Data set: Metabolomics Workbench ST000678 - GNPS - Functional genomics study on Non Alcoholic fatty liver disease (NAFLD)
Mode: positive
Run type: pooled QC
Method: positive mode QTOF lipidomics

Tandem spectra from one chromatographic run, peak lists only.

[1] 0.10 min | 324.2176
vs over 70%	324.2144
s 30 to 70%	279.1613, 149.0230
m 10 to 30%	205.0857
w up to 10%	307.2450, 307.2071, 307.1545, 306.2259, 282.9781, 282.1780, 279.0994, 278.2749, 223.1080

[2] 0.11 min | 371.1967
vs over 70%	371.1982, 59.0622
m 10 to 30%	268.9727, 147.0584, 129.0512
w up to 10%	354.3640, 266.9787, 259.2066, 255.1105, 241.1809, 155.0854, 111.0433, 88.1124

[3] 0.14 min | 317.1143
vs over 70%	317.1152
s 30 to 70%	256.9619
w up to 10%	300.1594, 300.1241, 282.2524, 282.2123, 256.8815, 216.9479, 214.8868, 197.0568, 196.9444, 196.9219, 98.9747, 88.1156, 59.0633

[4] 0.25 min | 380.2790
vs over 70%	102.1249
w up to 10%	363.3001, 338.9564, 251.0386

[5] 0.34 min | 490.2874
vs over 70%	473.2442
m 10 to 30%	314.1664, 133.0798
w up to 10%	455.2269, 429.2243, 235.1107, 229.0772, 221.1303, 177.1042, 103.0371, 89.0569

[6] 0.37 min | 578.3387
vs over 70%	112.8958
s 30 to 70%	304.7418, 114.8932
m 10 to 30%	561.3193, 496.5981, 480.9317, 460.6632, 446.7131, 446.6932, 444.7003, 322.7160, 320.7163, 308.7408, 306.7398, 288.7654, 286.7707, 270.8286, 248.7858, 246.7793
w up to 10%	520.6201, 518.0047, 480.8058, 460.6888, 422.6646, 344.7256, 328.7881, 326.7102, 306.9164, 302.7382, 300.9447, 268.8310, 228.8168, 188.8246, 166.9503, 136.9431, 96.9218

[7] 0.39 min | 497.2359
vs over 70%	497.2333
m 10 to 30%	316.9200
w up to 10%	414.8953, 398.9231, 332.9537, 332.8950, 300.9471, 234.9168, 218.9430, 136.9397

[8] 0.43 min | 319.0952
vs over 70%	319.0987
m 10 to 30%	220.9417, 138.9385
w up to 10%	274.9139, 259.1231, 237.1051, 237.0871, 236.9158, 236.8855, 233.0344, 218.9435, 138.9952, 136.9396

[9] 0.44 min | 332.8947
vs over 70%	234.9164, 136.9400
s 30 to 70%	332.8945
m 10 to 30%	168.9497

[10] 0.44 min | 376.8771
vs over 70%	294.9291
s 30 to 70%	295.0160, 294.8715, 278.9582, 278.9006, 212.9689, 136.9389, 114.8931
m 10 to 30%	376.8750, 330.9980, 295.1284, 295.1102, 286.9997, 279.1458, 279.0977, 279.0380, 279.0014, 166.9516, 112.8968
w up to 10%	359.1672, 338.9994, 317.1099, 295.0879, 295.0718, 294.9683, 279.0571, 218.9402, 212.8654, 196.9981, 196.8987, 176.8747, 138.9428, 120.9680, 96.9246

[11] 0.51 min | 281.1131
vs over 70%	151.0284, 150.0283
s 30 to 70%	149.0233, 135.0819
m 10 to 30%	263.1668, 221.1115, 207.0913, 147.0630, 107.0867, 69.0364
w up to 10%	263.1557, 249.1477, 245.1515, 245.1155, 221.1795, 221.1616, 206.0911, 205.0857, 165.0923, 135.1160, 133.0630, 129.0541, 123.0347, 122.0334, 119.0874, 119.0486, 111.0427, 109.0988, 98.9762, 91.0548, 83.0475

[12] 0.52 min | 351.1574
vs over 70%	351.1563
w up to 10%	333.2438, 333.1783, 319.1957, 317.0649, 316.2046, 315.1733, 310.1806, 307.0297, 302.1802, 291.2150, 291.1945, 291.1433, 291.0914, 291.0338, 283.0561, 274.9862, 269.1556, 269.1328, 269.1213, 269.1102, 269.0764, 269.0577, 268.9999, 253.1211, 253.1072, 253.0717, 231.1371, 223.0887, 201.1271, 186.9921, 136.9370, 131.0839, 126.0947, 59.0674

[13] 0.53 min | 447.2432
vs over 70%	447.2375
m 10 to 30%	429.1903, 133.0645
w up to 10%	430.2802, 430.1907, 429.2869, 411.2914, 411.1793, 411.1096, 394.2965, 388.1813, 387.1169, 387.0890, 365.1791, 365.1553, 365.0970, 365.0363, 349.1917, 346.0204, 297.1336, 296.1371, 283.0905, 283.0490, 279.1244, 267.0852, 147.0657, 120.0902, 105.0693, 60.0652, 59.0629

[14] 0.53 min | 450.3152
vs over 70%	414.3010
s 30 to 70%	450.3188
m 10 to 30%	433.2151, 432.3095, 339.2690, 321.2545, 299.1372, 298.1357
w up to 10%	433.3239, 415.3143, 415.2943, 415.2548, 415.2350, 415.2197, 401.2247, 397.2688, 389.9700, 297.1318, 271.2104, 245.1356, 134.0703, 133.0649

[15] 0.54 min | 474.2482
vs over 70%	88.1131, 59.0630
m 10 to 30%	415.2137, 60.0657
w up to 10%	457.1869, 135.0800, 119.0845

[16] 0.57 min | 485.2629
vs over 70%	485.2638
m 10 to 30%	71.0621
w up to 10%	468.3451, 450.3307, 425.1312, 185.0074, 99.0937

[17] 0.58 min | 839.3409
vs over 70%	453.1666
s 30 to 70%	425.1360
m 10 to 30%	839.3403

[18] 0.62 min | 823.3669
vs over 70%	437.1931
s 30 to 70%	823.3647
m 10 to 30%	409.1608
w up to 10%	453.1670

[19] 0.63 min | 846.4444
vs over 70%	415.2106
s 30 to 70%	432.2373
m 10 to 30%	846.4402, 119.0860
w up to 10%	281.1381

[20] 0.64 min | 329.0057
vs over 70%	329.0035, 98.9840
s 30 to 70%	252.9969, 174.9913
m 10 to 30%	250.9994, 176.9877
w up to 10%	312.2222, 311.2180, 294.2073

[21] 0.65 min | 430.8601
vs over 70%	297.1323, 133.0655
s 30 to 70%	415.2000, 279.1251
w up to 10%	359.2894, 151.0760, 135.0764, 129.0521, 119.0862, 105.0697

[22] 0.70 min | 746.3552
vs over 70%	415.2119
s 30 to 70%	432.2378
m 10 to 30%	746.3549, 119.0860
w up to 10%	281.1385

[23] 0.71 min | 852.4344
vs over 70%	438.1977, 437.1932

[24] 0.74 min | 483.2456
vs over 70%	483.2483
m 10 to 30%	415.2107, 119.0861, 69.0463
w up to 10%	466.3654, 466.3427, 466.1903, 465.3740, 465.3512, 465.2803, 448.3457, 447.3368, 434.1561, 430.3432, 423.2258, 412.3351, 410.1096, 332.1367, 281.1390, 135.0794

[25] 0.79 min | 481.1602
vs over 70%	481.1630
m 10 to 30%	421.2186
w up to 10%	464.3489, 464.1772, 463.3406, 446.3437, 445.3406, 428.3561, 420.9844, 410.3122, 408.1306, 339.2420, 317.1079, 287.1469, 153.0722

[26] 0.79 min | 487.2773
vs over 70%	487.2798
w up to 10%	485.7290, 470.3450, 470.2255, 469.3903, 452.3533, 452.3136, 452.2932, 451.3728, 445.2102, 434.3309, 434.2831, 433.3629, 427.2166, 427.1927, 427.1482, 415.3663, 405.2014, 383.9564, 339.1540, 231.2445, 101.1084, 88.1207, 73.0773, 71.0615, 59.0628

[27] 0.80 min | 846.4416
vs over 70%	415.2122
s 30 to 70%	432.2391
m 10 to 30%	846.4440
w up to 10%	281.1390, 119.0861

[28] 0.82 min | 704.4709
vs over 70%	290.2677

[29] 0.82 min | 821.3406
vs over 70%	453.1656
m 10 to 30%	821.3392, 437.1942, 407.1798, 407.1401

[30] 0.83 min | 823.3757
vs over 70%	823.3741, 437.1928
m 10 to 30%	455.1676, 409.1731
w up to 10%	454.1689, 453.1650

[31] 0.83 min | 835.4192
vs over 70%	421.2158
s 30 to 70%	437.1919

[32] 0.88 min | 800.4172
vs over 70%	415.2110
s 30 to 70%	800.4116, 432.2371, 369.1819
m 10 to 30%	386.2095
w up to 10%	449.1497, 313.1216, 281.1361, 119.0857

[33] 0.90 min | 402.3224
vs over 70%	251.1277, 133.0647
s 30 to 70%	385.2008
w up to 10%	367.2834, 335.2602, 59.0626

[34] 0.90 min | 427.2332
vs over 70%	427.2332
m 10 to 30%	59.0628
w up to 10%	410.3115, 409.3345, 391.3250, 391.2856, 344.9838

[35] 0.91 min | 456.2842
vs over 70%	439.3381, 421.3326, 403.3247, 88.1130
s 30 to 70%	385.3112, 59.0629
m 10 to 30%	421.2890, 375.3442, 375.3275, 367.3022, 321.2425, 119.0866
w up to 10%	454.7013, 438.3122, 397.2060, 379.2641, 361.3135, 357.3208, 344.9362, 303.2321, 279.2311, 237.1933, 235.2042, 175.1483, 163.0755, 159.1187, 137.1304, 123.1115

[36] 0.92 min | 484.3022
vs over 70%	484.3088
m 10 to 30%	467.3699, 449.3600, 431.3486, 413.3397, 403.3568, 88.1131
w up to 10%	467.3359, 431.3189, 405.3372, 395.3223, 389.3424, 387.3466, 333.2656, 319.2578, 317.2457, 305.2447, 291.2325, 277.2228, 187.1483, 159.1205, 69.0461

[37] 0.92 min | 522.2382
vs over 70%	449.1489
s 30 to 70%	393.0864
m 10 to 30%	522.2403, 505.2177
w up to 10%	337.0258, 260.9916

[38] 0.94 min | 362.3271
vs over 70%	362.3245
m 10 to 30%	345.2293, 345.1589, 300.2886, 165.0813, 164.0788, 163.0750
w up to 10%	345.2788, 327.2570, 327.2272, 327.1761, 313.2348, 313.2016, 295.2242, 295.1873, 285.2015, 281.2109, 281.1736, 267.2005, 263.2074, 256.2596, 253.2079, 242.0043, 221.1927, 185.1531, 153.1245, 146.1161, 143.0705, 135.1207, 125.0968, 121.0988, 115.0753, 111.0465, 107.0389, 106.0373, 105.0354

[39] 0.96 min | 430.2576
vs over 70%	430.2593, 88.1135
m 10 to 30%	413.2289, 279.1227, 251.1270, 133.0638, 115.0754
w up to 10%	413.2681, 413.2017, 413.1862, 395.2756, 395.1841, 381.2611, 377.2982, 345.2457, 119.0865

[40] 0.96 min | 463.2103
vs over 70%	463.2120
m 10 to 30%	381.1067, 365.1292, 59.0629
w up to 10%	445.3475, 445.3221, 445.1762, 444.9919, 430.0809, 427.3337, 427.2309, 422.1770, 422.1459, 414.2929, 407.0822, 403.2043, 403.1632, 329.2490, 283.1359
